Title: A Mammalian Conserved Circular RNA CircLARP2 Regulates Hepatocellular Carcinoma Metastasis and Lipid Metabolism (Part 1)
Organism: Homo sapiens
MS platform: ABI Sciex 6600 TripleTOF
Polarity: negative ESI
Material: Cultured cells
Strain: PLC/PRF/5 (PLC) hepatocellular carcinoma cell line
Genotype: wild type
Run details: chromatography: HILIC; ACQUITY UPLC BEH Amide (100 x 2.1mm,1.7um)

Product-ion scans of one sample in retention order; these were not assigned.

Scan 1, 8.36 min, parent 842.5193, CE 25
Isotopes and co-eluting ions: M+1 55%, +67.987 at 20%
112.985 | 999
253.218 | 23

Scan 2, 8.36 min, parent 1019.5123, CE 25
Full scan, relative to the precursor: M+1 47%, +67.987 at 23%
87.896 | 47
120.875 | 47
241.012 | 241
257.262 | 45
281.249 | 252
297.040 | 70
301.947 | 91
303.235 | 232
417.246 | 98
579.295 | 88
635.494 | 55
713.736 | 58
883.535 | 999

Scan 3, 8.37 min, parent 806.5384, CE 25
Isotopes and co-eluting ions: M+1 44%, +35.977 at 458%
78.958 | 177
113.896 | 80
152.996 | 379
255.235 | 887
281.249 | 133
283.245 | 242
327.235 | 999
391.226 | 420
409.240 | 163
436.286 | 222
719.474 | 270
746.522 | 549

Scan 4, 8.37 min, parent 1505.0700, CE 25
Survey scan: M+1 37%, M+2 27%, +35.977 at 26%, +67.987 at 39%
93.200 | 40
148.788 | 40
227.202 | 73
253.218 | 999
254.222 | 236
279.234 | 173
331.565 | 41
424.787 | 41
714.510 | 473
715.515 | 372
782.662 | 47

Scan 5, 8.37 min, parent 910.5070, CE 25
78.958 | 69
83.924 | 21
112.985 | 999
152.995 | 91
161.045 | 23
174.868 | 24
180.973 | 95
223.002 | 45
241.013 | 300
242.017 | 35
259.024 | 39
281.250 | 242
282.253 | 155
329.251 | 146
330.255 | 136
333.230 | 23
417.243 | 71
418.248 | 70
579.302 | 40
580.304 | 44

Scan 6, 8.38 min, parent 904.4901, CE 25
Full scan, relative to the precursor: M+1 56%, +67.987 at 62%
116.897 | 28
146.961 | 277
174.956 | 999
191.070 | 30
196.151 | 32
301.947 | 66
304.128 | 31
520.617 | 31
544.448 | 35
615.119 | 36

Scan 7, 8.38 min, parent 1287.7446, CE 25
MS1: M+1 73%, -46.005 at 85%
101.023 | 449
113.024 | 999
161.045 | 594
175.149 | 576
1066.991 | 583
1116.303 | 600

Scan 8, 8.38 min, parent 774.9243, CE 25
168.043 | 30
227.202 | 94
253.218 | 999
254.222 | 98
279.234 | 221
280.237 | 28
478.294 | 40
714.511 | 224
715.515 | 79

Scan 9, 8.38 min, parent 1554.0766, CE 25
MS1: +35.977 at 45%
146.672 | 147
233.396 | 170
253.217 | 999
303.235 | 608
714.511 | 550
764.526 | 736
1100.634 | 189
1490.301 | 178

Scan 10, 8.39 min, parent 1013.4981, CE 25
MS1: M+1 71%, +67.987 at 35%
180.030 | 94
236.950 | 237
261.795 | 108
301.952 | 272
342.982 | 114
371.009 | 206
399.004 | 418
417.013 | 999
657.246 | 178
681.257 | 245
703.250 | 127

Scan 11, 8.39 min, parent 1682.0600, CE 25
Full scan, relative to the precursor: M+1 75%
79.344 | 154
83.813 | 163
171.467 | 192
241.012 | 323
281.252 | 352
303.236 | 207
417.242 | 195
541.596 | 199
811.179 | 176
815.456 | 187
881.138 | 197
883.535 | 908
884.547 | 999

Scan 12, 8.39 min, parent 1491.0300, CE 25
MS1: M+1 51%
91.877 | 239
136.106 | 252
211.138 | 284
253.219 | 999
254.220 | 262
283.243 | 393
327.235 | 862
334.789 | 236
412.408 | 232
448.011 | 289
760.497 | 671
761.495 | 502
1223.644 | 271
